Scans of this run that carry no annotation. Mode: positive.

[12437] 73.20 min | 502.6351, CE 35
238.187(0.548)|248.190(0.199)|252.830(0.136)|
324.387(0.223)|326.353(0.641)|334.143(0.139)|
356.357(0.479)|371.260(0.127)|406.678(0.146)|
458.153(0.349)|470.432(0.308)|471.463(0.210)|
484.369(1.000)|485.422(0.356)

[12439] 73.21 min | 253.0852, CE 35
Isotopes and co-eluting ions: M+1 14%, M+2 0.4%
129.111(0.129)|151.011(1.000)|151.995(0.095)|
169.033(0.044)|225.067(0.089)|238.083(0.192)

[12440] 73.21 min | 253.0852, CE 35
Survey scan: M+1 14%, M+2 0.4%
128.927(0.061)|151.065(1.000)|152.004(0.189)|
167.009(0.057)|169.059(0.069)|179.206(0.048)|
225.199(0.084)|226.130(0.041)|238.162(0.089)|
239.202(0.077)|251.127(0.044)

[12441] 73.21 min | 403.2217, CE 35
165.026(0.040)|211.128(0.403)|232.163(0.042)|
234.173(0.127)|274.287(0.308)|276.334(0.046)|
340.203(0.058)|357.218(0.078)|358.301(0.080)|
367.416(0.062)|368.298(0.240)|375.253(0.296)|
385.242(0.220)|386.285(1.000)

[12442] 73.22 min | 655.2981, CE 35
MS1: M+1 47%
402.804(0.467)|409.189(0.286)|483.250(0.152)|
511.141(0.176)|528.786(0.772)|529.834(0.233)|
533.729(0.288)|594.123(0.171)|595.458(0.169)|
596.906(0.173)|618.715(0.172)|622.485(0.193)|
636.434(0.757)|637.523(1.000)

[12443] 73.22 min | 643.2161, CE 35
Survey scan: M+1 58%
253.193(0.059)|297.124(0.045)|349.163(0.074)|
367.150(0.188)|487.205(1.000)|504.925(0.151)|
573.812(0.045)|579.319(0.059)|589.511(0.063)|
597.508(0.048)|607.098(0.194)|611.405(0.053)|
624.749(0.227)|625.473(0.455)

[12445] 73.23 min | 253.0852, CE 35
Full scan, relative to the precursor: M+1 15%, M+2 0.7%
102.927(0.044)|128.960(0.049)|150.966(1.000)|
152.027(0.322)|185.164(0.095)|197.115(0.108)|
225.207(0.116)|238.086(0.219)|239.033(0.119)

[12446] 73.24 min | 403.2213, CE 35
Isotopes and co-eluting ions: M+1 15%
165.117(0.047)|211.056(0.387)|232.054(0.042)|
234.115(0.119)|274.191(0.278)|340.243(0.053)|
342.328(0.052)|357.239(0.112)|358.326(0.100)|
367.234(0.065)|368.335(0.228)|375.347(0.315)|
385.257(0.193)|386.260(1.000)

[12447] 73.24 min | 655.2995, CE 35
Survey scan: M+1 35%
253.251(0.189)|365.340(0.143)|402.460(0.172)|
403.374(1.000)|411.307(0.179)|492.511(0.147)|
493.291(0.239)|528.258(0.705)|538.401(0.187)|
594.626(0.233)|595.438(0.135)|622.350(0.295)|
636.645(0.725)|637.682(0.789)

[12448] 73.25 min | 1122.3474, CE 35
508.318(0.052)|554.285(0.057)|666.014(0.098)|
765.681(0.068)|767.156(0.068)|779.099(0.129)|
878.123(0.706)|879.144(0.213)|890.034(0.460)|
909.114(0.090)|921.377(0.106)|990.222(1.000)|
991.365(0.300)|1113.275(0.060)

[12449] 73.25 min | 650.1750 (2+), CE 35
271.090(0.066)|398.049(0.048)|524.378(1.000)

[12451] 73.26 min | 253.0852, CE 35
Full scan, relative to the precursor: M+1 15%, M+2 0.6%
129.038(0.076)|151.037(1.000)|152.000(0.191)|
179.206(0.042)|225.136(0.070)|238.048(0.162)

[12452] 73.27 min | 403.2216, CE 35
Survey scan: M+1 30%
165.071(0.052)|211.064(0.439)|232.209(0.043)|
234.103(0.147)|274.258(0.310)|340.172(0.053)|
342.283(0.068)|357.312(0.107)|358.293(0.092)|
367.294(0.057)|368.273(0.236)|375.287(0.310)|
386.266(1.000)

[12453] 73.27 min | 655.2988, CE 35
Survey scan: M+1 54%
318.379(0.116)|403.423(0.564)|463.330(0.181)|
474.450(0.112)|491.186(0.171)|525.458(0.130)|
526.486(0.297)|528.765(0.300)|529.540(0.121)|
604.383(0.121)|623.631(0.189)|633.100(0.125)|
636.257(0.677)|637.486(1.000)

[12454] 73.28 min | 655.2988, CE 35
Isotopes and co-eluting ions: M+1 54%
403.335(0.576)|404.288(0.514)|409.102(0.275)|
524.875(0.160)|529.940(0.408)|595.495(0.123)|
597.475(0.224)|610.253(0.132)|611.362(0.126)|
620.806(0.207)|637.593(1.000)|638.919(0.150)|
646.659(0.122)|647.298(0.192)

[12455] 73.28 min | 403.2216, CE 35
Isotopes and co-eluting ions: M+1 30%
211.067(0.508)|234.130(0.144)|274.256(0.327)|
275.235(0.082)|342.269(0.070)|357.312(0.103)|
358.313(0.107)|368.294(0.254)|369.401(0.074)|
375.286(0.285)|376.332(0.091)|385.430(0.279)|
386.283(1.000)|387.390(0.272)

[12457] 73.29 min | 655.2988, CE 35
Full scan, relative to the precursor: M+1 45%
229.284(0.090)|253.177(0.145)|403.319(0.339)|
409.286(0.123)|421.312(0.092)|491.689(0.198)|
529.860(0.123)|572.501(0.124)|594.497(0.094)|
632.599(0.096)|637.526(1.000)|638.494(0.404)|
639.385(0.144)|647.032(0.106)

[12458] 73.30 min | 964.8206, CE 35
380.143(0.288)|459.199(0.535)|497.286(0.241)|
691.054(0.547)|711.169(0.403)|712.499(0.251)|
920.631(0.495)|924.980(0.256)|927.923(0.234)|
937.636(1.000)|946.501(0.866)|947.240(0.261)|
948.542(0.269)|949.196(0.312)

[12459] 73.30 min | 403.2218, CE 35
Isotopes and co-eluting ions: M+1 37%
211.041(0.472)|212.170(0.076)|234.101(0.130)|
274.186(0.332)|275.249(0.089)|357.323(0.104)|
358.321(0.132)|368.310(0.259)|369.403(0.084)|
375.297(0.258)|376.323(0.098)|385.393(0.220)|
386.309(1.000)|387.289(0.350)

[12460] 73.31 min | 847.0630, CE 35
583.673(0.069)|594.187(0.438)|595.178(1.000)|
596.302(0.243)|638.273(0.080)|700.000(0.061)|
712.426(0.051)|720.126(0.143)|728.236(0.060)|
729.253(0.097)|824.055(0.073)|828.389(0.452)|
829.125(0.063)|829.857(0.095)

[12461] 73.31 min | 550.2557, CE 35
403.272(1.000)|421.297(0.061)|475.378(0.071)

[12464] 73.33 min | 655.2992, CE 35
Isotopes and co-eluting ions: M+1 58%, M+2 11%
320.238(0.143)|403.231(0.673)|404.293(0.304)|
409.330(0.261)|455.355(0.127)|483.402(0.114)|
529.650(0.260)|567.483(0.201)|596.762(0.113)|
597.525(0.260)|619.461(0.120)|637.376(1.000)|
638.564(0.780)|646.454(0.181)

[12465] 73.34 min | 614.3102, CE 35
283.277(0.260)|367.404(0.259)|406.193(0.326)|
430.817(0.249)|434.846(0.232)|487.157(0.734)|
528.067(0.254)|539.557(0.279)|553.276(0.232)|
568.225(0.511)|578.419(0.256)|582.631(0.643)|
595.339(0.956)|596.333(1.000)

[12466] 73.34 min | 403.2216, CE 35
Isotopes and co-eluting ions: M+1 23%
211.071(0.483)|234.096(0.134)|274.210(0.346)|
275.265(0.084)|342.304(0.065)|357.256(0.100)|
358.294(0.119)|368.288(0.242)|369.295(0.069)|
375.305(0.263)|376.292(0.098)|385.432(0.241)|
386.292(1.000)|387.290(0.277)

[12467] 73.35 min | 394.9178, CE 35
272.188(0.042)|335.164(0.044)|348.266(0.100)|
349.267(0.119)|353.053(0.211)|354.130(0.185)|
358.279(0.040)|359.263(0.061)|376.358(0.281)|
377.361(1.000)|386.257(0.058)

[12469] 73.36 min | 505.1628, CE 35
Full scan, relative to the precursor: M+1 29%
253.154(1.000)|309.210(0.048)|367.112(0.050)|
376.092(0.192)|431.775(0.042)|486.708(0.127)|
487.427(0.113)

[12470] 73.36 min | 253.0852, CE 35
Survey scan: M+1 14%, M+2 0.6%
129.019(0.107)|130.052(0.138)|150.957(1.000)|
151.956(0.817)|153.051(0.248)|168.060(0.054)|
185.129(0.044)|186.060(0.076)|198.023(0.109)|
226.167(0.250)|237.969(0.042)|239.120(0.275)|
240.181(0.098)

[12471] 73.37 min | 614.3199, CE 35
337.267(0.280)|361.257(0.327)|382.257(0.220)|
447.782(0.311)|484.385(0.233)|553.435(0.255)|
554.698(0.478)|563.075(0.235)|569.616(0.248)|
581.251(0.263)|583.490(0.379)|585.555(0.274)|
595.385(0.694)|596.416(1.000)

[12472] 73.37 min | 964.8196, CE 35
459.101(0.305)|480.439(0.287)|500.692(0.237)|
644.200(0.242)|712.332(0.205)|751.062(0.194)|
819.721(0.313)|910.723(0.168)|917.510(1.000)|
927.956(0.341)|928.834(0.296)|936.644(0.419)|
946.530(0.590)|947.428(0.398)

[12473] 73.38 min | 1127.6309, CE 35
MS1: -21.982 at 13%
802.411(0.198)|869.495(0.442)|893.970(0.561)|
912.793(0.229)|927.787(0.348)|933.493(1.000)|
950.427(0.625)|971.505(0.400)|1007.747(0.484)|
1070.833(0.723)|1083.795(0.263)|1091.277(0.383)|
1109.861(0.433)|1110.832(0.316)

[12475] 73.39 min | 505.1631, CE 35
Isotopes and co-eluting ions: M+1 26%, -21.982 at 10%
241.141(0.048)|245.110(0.071)|253.160(1.000)|
376.218(0.183)|401.409(0.065)|425.076(0.052)|
431.714(0.061)|441.073(0.043)|459.468(0.047)|
460.860(0.043)|473.197(0.042)|477.070(0.062)|
486.515(0.092)|487.457(0.177)

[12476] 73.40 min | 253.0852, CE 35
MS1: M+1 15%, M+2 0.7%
128.994(0.116)|130.123(0.116)|150.999(1.000)|
152.004(0.987)|153.032(0.331)|198.035(0.049)|
226.137(0.161)|239.116(0.275)

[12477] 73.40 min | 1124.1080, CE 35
501.371(0.221)|541.672(0.194)|832.470(0.168)|
939.125(0.341)|991.155(0.695)|992.372(0.242)|
994.162(0.677)|994.916(0.184)|998.141(0.166)|
1050.631(0.177)|1089.292(0.262)|1092.023(0.279)|
1096.696(0.389)|1105.682(1.000)

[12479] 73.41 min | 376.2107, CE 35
127.954(0.163)|146.011(1.000)|358.248(0.209)|
359.277(0.047)

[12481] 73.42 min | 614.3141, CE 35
399.327(0.236)|421.329(0.270)|433.721(0.232)|
441.071(0.323)|457.309(0.351)|458.241(0.227)|
485.276(0.212)|488.484(0.245)|549.700(0.302)|
553.620(0.243)|577.401(0.307)|583.538(0.421)|
595.419(1.000)|596.420(0.704)

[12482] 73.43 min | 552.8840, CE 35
374.326(0.069)|403.363(0.237)|405.277(1.000)|
406.288(0.102)|423.199(0.173)|476.408(0.120)|
477.441(0.167)|487.737(0.078)|507.367(0.074)|
520.371(0.125)|521.383(0.064)|524.518(0.078)|
534.379(0.173)|535.459(0.248)

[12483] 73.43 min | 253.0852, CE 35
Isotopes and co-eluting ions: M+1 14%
129.017(0.161)|129.928(0.208)|151.020(0.905)|
152.031(1.000)|153.069(0.370)|170.143(0.051)|
198.146(0.118)|219.119(0.045)|226.167(0.156)|
227.110(0.164)|239.198(0.232)|240.217(0.077)

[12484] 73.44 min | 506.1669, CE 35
168.878(0.200)|253.088(0.729)|254.160(1.000)|
276.010(0.180)|341.260(0.187)|353.063(0.204)|
356.274(0.184)|357.264(0.205)|376.291(0.186)|
379.901(0.191)|384.424(0.309)|462.531(0.206)|
487.132(0.386)|488.202(0.460)

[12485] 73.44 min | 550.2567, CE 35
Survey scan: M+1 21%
403.303(1.000)|421.144(0.087)|475.282(0.095)

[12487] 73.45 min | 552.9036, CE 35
403.267(0.133)|404.461(0.354)|405.369(1.000)|
406.301(0.203)|423.292(0.156)|477.372(0.182)|
478.872(0.092)|493.401(0.139)|508.399(0.100)|
520.499(0.281)|524.348(0.122)|525.485(0.106)|
534.389(0.206)|535.312(0.149)

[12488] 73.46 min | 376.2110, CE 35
128.018(0.157)|145.946(1.000)|358.299(0.126)

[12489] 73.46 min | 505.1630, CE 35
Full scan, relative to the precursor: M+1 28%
253.228(0.285)|254.203(0.216)|305.094(0.183)|
376.220(0.368)|380.147(0.210)|398.183(0.273)|
398.784(0.200)|405.344(0.262)|431.754(0.220)|
459.351(0.208)|486.654(0.185)|487.494(1.000)|
488.344(0.910)|489.483(0.282)

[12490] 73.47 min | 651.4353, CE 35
271.070(0.334)|519.234(0.206)|524.512(0.205)|
601.383(0.090)|632.943(0.103)|633.577(1.000)

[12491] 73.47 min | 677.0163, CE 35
449.398(0.281)|453.860(0.261)|463.899(0.234)|
512.240(0.231)|514.510(1.000)|520.317(0.270)|
533.677(0.381)|550.052(0.306)|630.206(0.290)|
633.498(0.363)|640.333(0.354)|658.530(0.409)|
659.652(0.652)|667.609(0.233)

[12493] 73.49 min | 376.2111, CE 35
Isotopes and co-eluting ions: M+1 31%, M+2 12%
127.944(0.151)|146.040(1.000)|358.291(0.117)

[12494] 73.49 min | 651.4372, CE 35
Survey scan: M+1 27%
271.101(0.277)|519.237(0.204)|524.536(0.119)|
601.464(0.078)|633.441(1.000)

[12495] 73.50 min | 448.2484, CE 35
191.127(0.059)|209.022(0.050)|235.133(0.041)|
238.164(0.095)|256.042(0.461)|263.142(0.044)|
326.352(0.043)|327.352(0.063)|359.215(1.000)|
430.352(0.052)

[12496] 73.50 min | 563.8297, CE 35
289.084(0.231)|385.291(0.098)|417.159(0.441)|
418.155(0.097)|435.255(0.158)|461.402(0.129)|
475.375(0.167)|489.163(1.000)|518.184(0.221)|
520.318(0.134)|527.381(0.097)|532.590(0.150)|
545.409(0.911)|546.490(0.656)

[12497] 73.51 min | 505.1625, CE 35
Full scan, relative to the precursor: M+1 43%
253.115(0.407)|308.321(0.204)|367.825(0.192)|
386.268(0.196)|398.193(0.237)|403.289(0.243)|
432.279(0.766)|446.012(0.203)|460.003(0.460)|
469.751(0.229)|485.257(0.227)|487.481(1.000)|
488.303(0.670)|489.422(0.335)

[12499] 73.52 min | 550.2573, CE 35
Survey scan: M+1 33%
403.386(1.000)|421.133(0.066)|475.304(0.092)

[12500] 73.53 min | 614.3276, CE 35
397.258(0.242)|403.323(1.000)|404.380(0.229)|
412.686(0.249)|451.659(0.208)|466.205(0.220)|
485.394(0.257)|577.266(0.360)|582.773(0.233)|
583.695(0.238)|591.314(0.240)|595.504(0.949)|
596.477(0.773)|597.469(0.317)

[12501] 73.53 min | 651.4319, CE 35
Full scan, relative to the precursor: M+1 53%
271.096(0.357)|519.177(0.227)|524.491(0.063)|
601.307(0.070)|633.430(1.000)

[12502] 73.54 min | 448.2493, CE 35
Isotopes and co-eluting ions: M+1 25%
169.026(0.041)|191.170(0.054)|209.032(0.052)|
238.114(0.066)|256.140(0.360)|359.197(1.000)|
429.494(0.040)|430.294(0.048)

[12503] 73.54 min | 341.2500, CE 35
135.074(0.049)|247.232(0.048)|323.278(1.000)

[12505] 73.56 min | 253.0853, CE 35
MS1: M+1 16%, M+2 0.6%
129.036(0.065)|151.074(1.000)|152.115(0.094)|
179.038(0.042)|185.091(0.046)|197.142(0.041)|
225.258(0.063)|238.094(0.153)|239.195(0.044)

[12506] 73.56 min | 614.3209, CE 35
337.098(0.207)|338.283(0.266)|403.225(0.439)|
541.333(0.210)|553.410(0.323)|554.467(0.260)|
570.380(0.184)|577.486(0.238)|581.437(0.198)|
587.391(0.259)|595.459(0.595)|596.304(1.000)|
597.411(0.187)|605.550(0.591)

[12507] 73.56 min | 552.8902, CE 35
360.362(0.074)|403.204(0.087)|405.332(1.000)|
406.264(0.182)|423.195(0.185)|477.433(0.105)|
492.386(0.070)|493.318(0.083)|494.228(0.092)|
509.602(0.070)|520.435(0.271)|524.437(0.237)|
534.256(0.231)|535.247(0.215)

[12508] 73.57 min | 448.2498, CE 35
168.986(0.054)|191.244(0.045)|209.092(0.052)|
238.102(0.080)|256.091(0.417)|359.195(1.000)|
430.036(0.076)

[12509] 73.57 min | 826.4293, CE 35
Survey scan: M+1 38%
483.449(0.083)|500.444(0.111)|501.450(0.248)|
568.635(0.150)|612.457(0.438)|630.573(0.169)|
648.382(0.112)|687.508(0.094)|715.364(0.091)|
746.646(0.167)|751.548(0.087)|772.499(0.104)|
790.617(0.583)|808.605(1.000)

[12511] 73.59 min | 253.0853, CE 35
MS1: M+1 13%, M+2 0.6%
129.039(0.085)|150.983(1.000)|151.978(0.112)|
167.020(0.046)|225.150(0.091)|238.210(0.095)

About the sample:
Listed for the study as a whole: Petroselinum crispum, blank sample
Mass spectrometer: LTQ-FT (Thermo Fisher Scientific)
This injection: tissue: root; organism: Petroselinum crispum; treatment: cultivation shelf grown; cultivar: Paramount
Dataset: LC-MS analysis of parsley
Accession: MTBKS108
